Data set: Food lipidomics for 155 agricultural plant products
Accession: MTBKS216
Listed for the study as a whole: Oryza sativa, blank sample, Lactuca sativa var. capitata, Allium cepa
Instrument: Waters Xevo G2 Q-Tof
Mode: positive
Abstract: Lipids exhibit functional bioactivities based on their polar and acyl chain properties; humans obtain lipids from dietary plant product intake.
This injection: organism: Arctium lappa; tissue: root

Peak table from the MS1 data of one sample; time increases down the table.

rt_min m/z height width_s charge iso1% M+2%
0.05 155.972 5.1e2 1 - - -
0.07 196.999 3.4e2 3 - - -
0.10 190.955 6.4e2 2 - - -
0.12 219.174 4.6e2 3 - - -
0.13 188.962 5.1e2 4 - - -
0.14 197.002 4.9e2 4 - - -
0.15 188.957 7.8e2 7 - - -
0.16 171.144 2.8e2 3 - - -
0.17 169.130 2.7e2 2 - - -
0.19 155.974 3.2e2 2 - - -
0.19 199.171 3.1e2 2 - - -
0.20 197.004 6.2e2 3 - - -
0.20 207.160 3.8e2 2 - - -
0.21 190.956 6.3e2 5 - - -
0.25 149.021 3.7e2 3 - - -
0.25 177.142 2.8e2 3 - - -
0.25 163.060 5.8e2 2 - - -
0.25 204.121 5.6e2 2 - - -
0.25 276.115 3.8e2 2 - - -
0.25 259.082 3.3e2 1 - - -
0.25 205.097 9.4e2 2 - - -
0.25 559.162 8.7e2 4 - - -
0.25 163.057 6.6e2 5 - - -
0.25 204.056 6.1e2 3 - - -
0.25 561.181 4.6e2 5 - - -
0.25 171.113 3.7e2 2 - - -
0.25 198.092 2.9e2 2 - - -
0.25 148.108 2.9e2 2 - - -
0.26 183.186 6.4e2 5 - - -
0.26 239.147 6.0e2 4 - - -
0.26 289.093 6.0e2 6 - - -
0.26 271.154 5.9e2 4 - - -
0.26 360.149 5.7e2 3 - - -
0.26 198.105 5.0e2 3 - - -
0.26 367.107 3.5e2 3 - - -
0.26 563.183 3.2e2 5 - - -
0.26 283.175 3.1e2 3 - - -
0.26 104.110 2.9e2 2 - - -
0.26 189.077 2.7e2 3 - - -
0.26 151.095 8.9e2 3 - - -
0.26 247.174 6.8e2 2 - - -
0.26 173.079 3.7e2 3 - - -
0.26 169.085 3.3e2 6 - - -
0.27 153.102 3.5e2 2 - - -
0.27 538.230 3.1e2 2 - - -
0.27 194.114 3.0e2 4 - - -
0.27 184.077 2.9e2 4 - - -
0.27 120.080 9.1e2 4 - - -
0.27 170.082 5.5e2 2 - - -
0.27 163.064 4.8e2 2 - - -
0.27 623.198 4.2e2 3 - - -
0.27 183.099 3.4e2 4 - - -
0.27 243.114 3.3e2 2 - - -
0.27 363.139 2.7e2 2 - - -
0.27 563.207 2.7e2 2 - - -
0.28 205.103 9.4e2 1 - - -
0.28 413.107 7.4e2 4 - - -
0.28 155.156 5.9e2 3 - - -
0.28 104.106 5.4e2 3 - - -
0.28 170.126 4.1e2 4 - - -
0.28 171.145 3.8e2 2 - - -
0.28 159.091 3.5e2 2 - - -
0.28 278.130 3.3e2 4 - - -
0.28 197.102 3.2e2 2 - - -
0.28 179.093 2.9e2 2 - - -
0.28 132.102 9.4e2 3 1 16 -
0.28 227.150 8.5e2 3 - - -
0.28 193.088 7.1e2 5 - - -
0.28 455.139 6.4e2 1 - - -
0.28 275.072 5.6e2 2 - - -
0.28 171.148 4.0e2 2 - - -
0.28 229.123 3.4e2 3 - - -
0.28 409.095 3.1e2 3 - - -
0.28 185.081 2.7e2 3 - - -
0.29 157.081 8.3e2 2 - - -
0.29 169.052 4.2e2 4 - - -
0.29 204.125 3.9e2 2 - - -
0.29 133.059 3.8e2 2 - - -
0.29 161.057 3.2e2 2 - - -
0.29 211.131 3.2e2 4 - - -
0.29 211.099 4.8e2 3 - - -
0.29 169.047 4.7e2 4 - - -
0.29 189.068 3.7e2 5 - - -
0.29 215.125 3.2e2 1 - - -
0.30 388.119 6.4e2 2 - - -
0.30 135.101 6.0e2 3 - - -
0.30 371.143 4.6e2 4 - - -
0.30 528.152 3.4e2 3 - - -
0.30 155.105 7.9e2 2 - - -
0.30 130.162 7.3e2 2 - - -
0.30 127.035 6.9e2 2 - - -
0.30 117.089 4.4e2 4 - - -
0.30 155.153 4.1e2 4 - - -
0.30 251.192 3.5e2 2 - - -
0.31 146.061 6.7e2 3 - - -
0.31 182.193 3.6e2 2 - - -
0.31 167.106 3.0e2 5 - - -
0.31 158.125 7.1e2 1 - - -
0.31 235.147 4.3e2 3 - - -
0.31 689.228 4.2e2 1 - - -
0.31 147.061 3.4e2 2 - - -
0.31 136.063 2.9e2 5 - - -
0.32 197.000 4.8e2 3 - - -
0.32 139.084 3.5e2 2 - - -
0.32 170.079 3.8e2 3 - - -
0.32 112.084 3.4e2 2 - - -
0.33 173.116 4.6e2 2 - - -
0.33 247.127 3.8e2 2 - - -
0.33 182.190 2.9e2 2 - - -
0.33 219.137 6.0e2 1 - - -
0.33 182.980 3.0e2 2 - - -
0.34 146.059 7.2e2 4 - - -
0.34 229.119 4.2e2 2 - - -
0.34 227.163 3.6e2 5 - - -
0.35 202.117 3.9e2 2 - - -
0.35 155.108 5.6e2 4 - - -
0.35 239.124 4.2e2 1 - - -
0.35 174.094 3.1e2 2 - - -
0.35 149.025 3.0e2 1 - - -
0.36 163.133 5.1e2 4 - - -
0.36 174.054 3.1e2 2 - - -
0.36 155.972 2.9e2 4 - - -
0.36 207.157 3.9e2 3 - - -
0.36 130.067 6.4e2 4 - - -
0.36 149.933 6.1e2 2 - - -
0.36 227.152 4.9e2 2 - - -
0.36 182.986 4.0e2 6 - - -
0.36 181.120 3.0e2 2 - - -
0.38 251.178 4.3e2 3 - - -
0.38 149.023 3.4e2 4 - - -
0.38 146.982 2.9e2 3 - - -
0.39 147.932 6.1e2 4 - - -
0.39 225.147 2.7e2 3 - - -
0.40 197.006 6.2e2 2 - - -
0.40 146.054 4.7e2 2 - - -
0.41 278.118 3.0e2 2 - - -
0.42 149.930 8.6e2 2 - - -
0.42 211.174 3.0e2 1 - - -
0.44 283.155 4.6e2 2 - - -
0.44 193.162 3.0e2 1 - - -
0.44 149.934 4.8e2 3 - - -
0.44 184.073 4.2e2 2 - - -
0.44 181.125 3.0e2 1 - - -
0.45 184.081 5.2e2 2 - - -
0.46 190.957 6.2e2 6 - - -
0.46 171.149 4.9e2 3 - - -
0.46 182.982 4.1e2 3 - - -
0.46 146.982 4.1e2 4 - - -
0.46 283.155 3.2e2 1 - - -
0.46 129.066 2.7e2 2 - - -
0.47 170.131 5.7e2 8 - - -
0.47 190.961 4.6e2 3 - - -
0.47 149.024 3.1e2 5 - - -
0.47 147.936 4.5e2 2 - - -
0.47 170.128 6.1e2 17 - - -
0.47 118.087 3.2e2 7 - - -
0.50 228.198 7.0e2 2 - - -
0.50 197.003 5.8e2 6 - - -
0.50 184.076 6.4e2 4 - - -
0.53 190.957 6.3e2 4 - - -
0.53 171.147 3.5e2 1 - - -
0.53 301.138 7.7e2 2 - - -
0.53 103.957 3.0e2 2 - - -
0.53 299.119 4.7e2 3 - - -
0.53 155.970 4.7e2 2 - - -
0.54 255.161 6.7e2 5 - - -
0.54 173.156 2.7e2 2 - - -
0.54 173.158 2.8e2 2 - - -
0.55 146.984 5.2e2 1 - - -
0.55 118.089 3.6e2 1 - - -
0.56 147.933 6.2e2 3 - - -
0.56 301.124 4.5e2 2 - - -
0.56 146.979 3.3e2 4 - - -
0.56 267.189 3.0e2 2 - - -
0.58 255.166 2.7e2 1 - - -
0.59 269.204 6.0e2 4 - - -
0.60 190.961 6.2e2 5 - - -
0.61 226.201 3.2e2 1 - - -
0.62 196.999 5.3e2 3 - - -
0.62 149.022 3.1e2 2 - - -
0.62 118.084 3.7e2 1 - - -
0.63 149.932 9.1e2 4 - - -
0.63 146.982 4.4e2 3 - - -
0.64 139.044 2.8e2 2 - - -
0.64 170.132 5.1e2 2 - - -
0.65 118.087 4.6e2 2 - - -
0.65 275.201 3.8e2 2 - - -
0.66 171.149 2.7e2 3 - - -
0.67 155.974 2.9e2 5 - - -
0.68 188.957 5.6e2 2 - - -
0.68 182.985 3.2e2 4 - - -
0.68 253.184 3.0e2 2 - - -
0.69 227.196 5.9e2 1 - - -
0.70 149.926 8.7e2 2 - - -
0.70 288.292 8.3e2 4 - - -
0.72 155.972 3.4e2 1 - - -
0.73 190.957 6.1e2 10 - - -
0.73 199.170 6.0e2 2 - - -
0.73 293.215 5.6e2 2 - - -
0.73 268.197 3.7e2 2 - - -
